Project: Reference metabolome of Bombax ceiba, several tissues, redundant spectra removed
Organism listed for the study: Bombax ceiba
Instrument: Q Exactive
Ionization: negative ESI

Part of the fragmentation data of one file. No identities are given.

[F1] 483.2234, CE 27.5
mz | 173.008 | 111.008 | 87.008
RA | 73 | 999 | 64

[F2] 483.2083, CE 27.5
mz | 447.093 | 424.190 | 423.187 | 357.062 | 327.051 | 299.056 | 277.129 | 215.092 | 187.097 | 163.060 | 161.081 | 161.045 | 143.070 | 125.023 | 119.034 | 113.023 | 103.039 | 101.023 | 99.008 | 97.028 | 89.023 | 87.007 | 86.000 | 85.028 | 83.013 | 73.028 | 71.013 | 59.012
RA | 120 | 57 | 535 | 63 | 239 | 47 | 282 | 44 | 274 | 160 | 192 | 171 | 127 | 97 | 58 | 181 | 92 | 455 | 65 | 43 | 143 | 193 | 68 | 262 | 155 | 242 | 999 | 381

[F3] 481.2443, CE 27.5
mz | 175.023 | 174.016 | 142.998 | 134.046 | 115.002 | 112.987 | 111.007 | 99.008 | 71.013
RA | 76 | 999 | 72 | 41 | 63 | 156 | 46 | 54 | 61

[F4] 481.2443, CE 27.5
mz | 373.203 | 359.223 | 175.024 | 174.016 | 173.008 | 142.998 | 135.029 | 115.003 | 112.987 | 111.008 | 99.008 | 83.013 | 71.013 | 59.012
RA | 49 | 52 | 102 | 999 | 55 | 137 | 46 | 90 | 352 | 83 | 76 | 45 | 121 | 47

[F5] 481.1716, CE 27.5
mz | 481.171 | 153.019 | 152.011 | 123.008 | 109.029 | 108.021 | 101.023 | 95.013 | 85.028 | 71.013
RA | 999 | 188 | 670 | 29 | 398 | 641 | 29 | 29 | 62 | 52

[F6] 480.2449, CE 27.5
mz | 61.987
RA | 999

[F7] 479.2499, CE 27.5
mz | 479.250 | 461.238 | 420.232 | 419.228 | 417.249 | 401.217 | 351.061 | 283.025 | 273.125 | 258.180 | 257.176 | 255.196 | 239.165 | 237.186 | 137.023 | 125.023 | 119.034 | 113.023 | 101.023 | 93.033 | 89.023 | 87.007 | 85.028 | 83.013 | 73.028 | 71.013 | 61.987 | 59.013
RA | 999 | 61 | 32 | 272 | 54 | 18 | 20 | 17 | 20 | 25 | 275 | 104 | 59 | 17 | 39 | 13 | 17 | 36 | 65 | 27 | 45 | 14 | 43 | 21 | 26 | 149 | 45 | 172

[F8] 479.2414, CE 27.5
mz | 479.242 | 312.226 | 311.223 | 293.212 | 211.134 | 197.118 | 193.123 | 185.021 | 171.102 | 167.011 | 110.984 | 78.958
RA | 360 | 116 | 999 | 184 | 106 | 47 | 53 | 85 | 133 | 51 | 102 | 137

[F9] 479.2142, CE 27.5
mz | 479.213 | 364.187 | 363.204 | 333.193 | 315.182 | 297.062 | 243.123 | 225.113 | 207.102 | 199.133 | 186.124 | 181.123 | 167.056 | 167.034 | 164.071 | 163.112 | 152.011 | 146.060 | 132.029 | 129.102 | 115.003 | 108.021 | 101.023 | 99.008 | 88.039 | 73.039 | 71.013 | 59.013
RA | 999 | 252 | 162 | 102 | 77 | 43 | 207 | 265 | 167 | 80 | 208 | 101 | 41 | 118 | 52 | 42 | 80 | 40 | 118 | 89 | 185 | 38 | 36 | 73 | 122 | 53 | 165 | 91

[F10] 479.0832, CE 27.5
mz | 479.080 | 389.051 | 359.040 | 327.051 | 316.023 | 315.050 | 313.034 | 287.056 | 285.040 | 223.024 | 205.014 | 193.013 | 179.034 | 177.018 | 167.034 | 165.019 | 163.003 | 151.003 | 149.024 | 137.024 | 135.044 | 133.029 | 125.024 | 109.028 | 91.002 | 72.992 | 71.013 | 59.013
RA | 999 | 215 | 681 | 289 | 344 | 427 | 281 | 212 | 230 | 342 | 286 | 305 | 174 | 300 | 209 | 321 | 170 | 177 | 172 | 450 | 388 | 187 | 329 | 375 | 199 | 197 | 224 | 339

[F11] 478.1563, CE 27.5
mz | 61.987
RA | 999

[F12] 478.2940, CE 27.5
mz | 478.294 | 171.006 | 152.995 | 96.968 | 78.958
RA | 601 | 196 | 177 | 81 | 999

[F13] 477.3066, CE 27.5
mz | 343.249 | 310.210 | 309.207 | 291.197 | 211.134 | 197.118 | 185.022 | 169.122 | 167.011 | 111.080 | 110.984 | 78.958 | 71.012 | 59.013
RA | 329 | 54 | 505 | 143 | 53 | 455 | 62 | 41 | 75 | 96 | 118 | 124 | 40 | 999

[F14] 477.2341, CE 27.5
mz | 477.234 | 346.195 | 345.192 | 293.087 | 233.066 | 191.055 | 179.055 | 161.045 | 159.065 | 159.029 | 149.045 | 131.034 | 125.023 | 119.034 | 115.039 | 113.023 | 101.023 | 99.008 | 97.028 | 95.013 | 89.023 | 87.007 | 85.028 | 83.013 | 73.028 | 71.013 | 59.013 | 55.018
RA | 962 | 58 | 467 | 48 | 103 | 84 | 51 | 295 | 61 | 46 | 332 | 123 | 116 | 124 | 44 | 296 | 611 | 269 | 53 | 56 | 748 | 58 | 278 | 93 | 294 | 999 | 769 | 52

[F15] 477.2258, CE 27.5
mz | 477.226 | 310.211 | 309.207 | 292.200 | 291.197 | 265.217 | 247.207 | 210.121 | 209.118 | 193.159 | 191.107 | 185.021 | 181.123 | 167.107 | 167.011 | 165.128 | 163.112 | 151.112 | 139.112 | 125.096 | 110.984 | 97.065 | 83.049 | 83.012 | 81.033 | 78.958 | 59.012
RA | 508 | 105 | 915 | 108 | 928 | 59 | 140 | 80 | 999 | 49 | 75 | 193 | 82 | 79 | 78 | 187 | 111 | 57 | 77 | 120 | 191 | 41 | 67 | 123 | 46 | 216 | 61

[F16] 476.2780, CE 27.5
mz | 476.278 | 171.006 | 152.995 | 96.968 | 78.958
RA | 525 | 190 | 152 | 80 | 999

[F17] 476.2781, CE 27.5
mz | 476.278 | 171.006 | 152.995 | 96.968 | 78.958
RA | 495 | 205 | 179 | 87 | 999

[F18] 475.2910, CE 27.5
mz | 342.237 | 341.233 | 289.181 | 91.039 | 59.013
RA | 45 | 353 | 126 | 48 | 999

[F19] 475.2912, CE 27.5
mz | 341.233 | 91.039 | 59.013
RA | 351 | 47 | 999

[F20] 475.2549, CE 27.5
mz | 179.055 | 161.044 | 119.034 | 113.023 | 101.023 | 89.023 | 71.012 | 59.012
RA | 90 | 47 | 112 | 92 | 116 | 261 | 186 | 999

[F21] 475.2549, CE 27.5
mz | 59.013
RA | 999

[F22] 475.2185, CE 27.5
mz | 475.218 | 253.092 | 239.129 | 196.142 | 195.138 | 177.128 | 101.023 | 89.023 | 71.013 | 59.013
RA | 797 | 106 | 116 | 69 | 999 | 108 | 78 | 92 | 104 | 224

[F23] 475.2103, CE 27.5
mz | 475.210 | 308.195 | 307.191 | 290.185 | 289.181 | 245.191 | 225.113 | 210.122 | 209.118 | 207.102 | 191.143 | 185.118 | 185.021 | 167.011 | 165.128 | 163.112 | 137.096 | 125.096 | 123.044 | 110.984 | 97.065 | 97.028 | 95.049 | 83.049 | 83.012 | 81.033 | 78.958 | 59.013
RA | 506 | 62 | 659 | 120 | 999 | 380 | 111 | 69 | 744 | 103 | 156 | 138 | 214 | 68 | 54 | 163 | 110 | 177 | 81 | 221 | 55 | 62 | 51 | 54 | 109 | 59 | 273 | 217

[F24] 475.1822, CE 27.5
mz | 180.074 | 179.071 | 164.047 | 161.060 | 146.036 | 75.007 | 59.013
RA | 54 | 999 | 251 | 117 | 348 | 173 | 450

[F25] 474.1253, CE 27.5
mz | 163.076 | 148.052 | 61.987 | 59.013
RA | 314 | 227 | 999 | 170

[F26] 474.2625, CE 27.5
mz | 474.262 | 277.217 | 171.006 | 152.995 | 96.968 | 78.958
RA | 525 | 41 | 165 | 165 | 89 | 999

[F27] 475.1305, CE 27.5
mz | 350.331 | 341.108 | 135.029 | 133.050 | 133.013 | 132.946 | 132.029 | 119.126 | 115.932 | 115.837 | 115.003 | 113.023 | 103.003 | 89.023 | 75.007 | 72.992 | 71.012 | 59.012
RA | 52 | 103 | 255 | 58 | 999 | 90 | 88 | 41 | 50 | 51 | 197 | 66 | 70 | 144 | 122 | 385 | 250 | 109

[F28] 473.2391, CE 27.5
mz | 59.012
RA | 999

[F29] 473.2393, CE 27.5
mz | 59.013
RA | 999

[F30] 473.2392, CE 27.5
mz | 296.116 | 285.040 | 252.168 | 251.165 | 99.044 | 71.013 | 59.012
RA | 123 | 46 | 97 | 999 | 50 | 52 | 560

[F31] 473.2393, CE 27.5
mz | 59.013
RA | 999

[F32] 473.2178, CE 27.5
mz | 59.013
RA | 999

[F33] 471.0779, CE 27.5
mz | 471.076 | 453.067 | 333.025 | 319.044 | 289.036 | 287.020 | 261.040 | 259.024 | 249.040 | 245.046 | 233.045 | 231.029 | 219.030 | 209.008 | 205.013 | 203.035 | 193.013 | 165.018 | 163.003 | 153.018 | 151.003 | 141.018 | 139.003 | 137.023 | 125.024 | 111.008 | 109.028 | 97.028
RA | 692 | 999 | 660 | 470 | 992 | 665 | 579 | 437 | 360 | 495 | 665 | 418 | 370 | 379 | 366 | 480 | 496 | 528 | 409 | 462 | 533 | 541 | 420 | 617 | 771 | 355 | 378 | 444

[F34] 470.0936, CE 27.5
mz | 436.761 | 407.099 | 317.067 | 317.033 | 287.055 | 287.026 | 245.046 | 205.014 | 203.034 | 193.013 | 178.997 | 163.003 | 139.004 | 137.023 | 125.024 | 121.029 | 119.050 | 112.915 | 109.028 | 97.029 | 78.081 | 59.013
RA | 116 | 127 | 196 | 141 | 999 | 191 | 134 | 114 | 118 | 136 | 109 | 112 | 114 | 191 | 264 | 153 | 112 | 114 | 196 | 173 | 99 | 109

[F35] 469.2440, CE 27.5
mz | 451.233 | 433.223 | 409.223 | 403.213 | 391.213 | 389.234 | 373.201 | 351.217 | 347.223 | 333.207 | 329.214 | 319.227 | 307.229 | 295.227 | 279.233 | 242.176 | 175.022 | 174.016 | 173.008 | 165.128 | 142.998 | 135.029 | 112.987 | 99.008 | 75.008 | 72.992 | 70.027 | 59.013
RA | 169 | 164 | 72 | 118 | 95 | 78 | 196 | 346 | 253 | 349 | 74 | 70 | 258 | 153 | 175 | 101 | 77 | 999 | 76 | 120 | 110 | 273 | 103 | 117 | 157 | 152 | 126 | 93

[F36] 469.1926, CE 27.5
mz | 438.169 | 437.166 | 410.174 | 409.172 | 277.129 | 233.067 | 205.071 | 187.097 | 161.081 | 161.045 | 149.044 | 143.070 | 131.034 | 125.023 | 115.039 | 113.023 | 101.023 | 99.044 | 99.008 | 97.028 | 89.023 | 87.007 | 85.028 | 83.013 | 73.028 | 71.013 | 59.013 | 55.018
RA | 101 | 960 | 77 | 650 | 228 | 75 | 74 | 102 | 128 | 207 | 101 | 105 | 84 | 116 | 67 | 274 | 486 | 48 | 202 | 63 | 392 | 134 | 279 | 77 | 259 | 999 | 359 | 58

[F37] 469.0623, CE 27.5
mz | 469.059 | 451.050 | 436.065 | 425.073 | 331.044 | 317.029 | 305.030 | 301.031 | 287.020 | 277.035 | 275.019 | 261.039 | 259.024 | 245.010 | 233.045 | 219.029 | 205.014 | 193.014 | 181.014 | 177.019 | 165.019 | 153.018 | 151.003 | 141.019 | 139.003 | 137.024 | 125.023 | 111.008
RA | 999 | 334 | 292 | 202 | 191 | 175 | 329 | 221 | 319 | 173 | 284 | 207 | 318 | 185 | 205 | 185 | 167 | 273 | 226 | 191 | 168 | 304 | 324 | 198 | 295 | 216 | 328 | 230

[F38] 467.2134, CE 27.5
mz | 449.313 | 408.194 | 407.192 | 265.093 | 205.071 | 179.055 | 171.102 | 163.060 | 145.050 | 143.034 | 131.034 | 119.034 | 115.039 | 113.023 | 103.039 | 101.023 | 89.023 | 87.007 | 85.028 | 83.049 | 83.013 | 81.033 | 73.028 | 71.013 | 59.012
RA | 132 | 40 | 289 | 63 | 257 | 56 | 335 | 683 | 69 | 146 | 121 | 130 | 40 | 72 | 167 | 508 | 319 | 74 | 144 | 142 | 48 | 41 | 249 | 363 | 999

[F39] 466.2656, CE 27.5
mz | 61.987
RA | 999

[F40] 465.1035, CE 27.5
mz | 465.103 | 345.061 | 303.072 | 261.061 | 235.025 | 213.040 | 197.045 | 183.029 | 167.034 | 165.018 | 153.018 | 141.018 | 140.011 | 139.039 | 139.003 | 137.023 | 133.029 | 125.023 | 117.033 | 111.008 | 109.028 | 99.044 | 99.008 | 97.028 | 95.049 | 81.033 | 69.033 | 59.012
RA | 160 | 263 | 480 | 112 | 125 | 105 | 110 | 999 | 802 | 84 | 221 | 348 | 73 | 181 | 143 | 156 | 96 | 347 | 74 | 205 | 125 | 130 | 157 | 464 | 89 | 142 | 226 | 126

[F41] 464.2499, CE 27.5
mz | 152.995 | 78.958 | 61.987
RA | 76 | 49 | 999

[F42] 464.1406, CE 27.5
mz | 61.987
RA | 999

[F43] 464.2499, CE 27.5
mz | 152.995 | 78.958 | 61.987
RA | 156 | 100 | 999

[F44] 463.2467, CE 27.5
mz | 463.247 | 296.231 | 295.228 | 277.217 | 195.138 | 185.021 | 110.984 | 78.958
RA | 180 | 114 | 999 | 141 | 169 | 52 | 63 | 61

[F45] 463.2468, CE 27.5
mz | 463.247 | 296.231 | 295.228 | 277.217 | 195.138 | 185.021 | 167.011 | 110.984 | 78.958
RA | 454 | 96 | 999 | 181 | 176 | 55 | 173 | 197 | 244

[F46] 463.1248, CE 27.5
mz | 356.070 | 355.067 | 151.003 | 149.995 | 125.023 | 95.013 | 59.013
RA | 95 | 999 | 125 | 770 | 58 | 40 | 43

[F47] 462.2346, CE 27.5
mz | 227.129 | 152.995 | 78.958 | 61.987 | 59.012
RA | 54 | 67 | 105 | 999 | 43

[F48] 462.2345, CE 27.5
mz | 329.233 | 227.128 | 209.117 | 199.134 | 171.102 | 152.995 | 78.958 | 61.987 | 59.013
RA | 197 | 205 | 47 | 65 | 48 | 62 | 58 | 999 | 196

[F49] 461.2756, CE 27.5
mz | 328.219 | 327.217 | 309.207 | 239.165 | 225.113 | 207.102 | 205.071 | 175.024 | 171.102 | 163.060 | 153.018 | 143.034 | 131.034 | 119.034 | 113.023 | 109.028 | 103.039 | 101.023 | 91.039 | 89.023 | 87.008 | 85.028 | 73.028 | 72.992 | 71.012 | 70.925 | 61.987 | 59.012
RA | 45 | 644 | 57 | 66 | 180 | 181 | 86 | 48 | 280 | 131 | 96 | 45 | 51 | 93 | 85 | 139 | 47 | 241 | 105 | 190 | 48 | 181 | 108 | 57 | 235 | 51 | 86 | 999

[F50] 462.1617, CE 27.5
mz | 61.987
RA | 999

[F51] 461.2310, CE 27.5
mz | 461.234 | 294.215 | 293.212 | 225.113 | 207.102 | 167.011 | 113.094 | 110.983 | 78.956
RA | 263 | 117 | 999 | 65 | 121 | 162 | 143 | 126 | 155
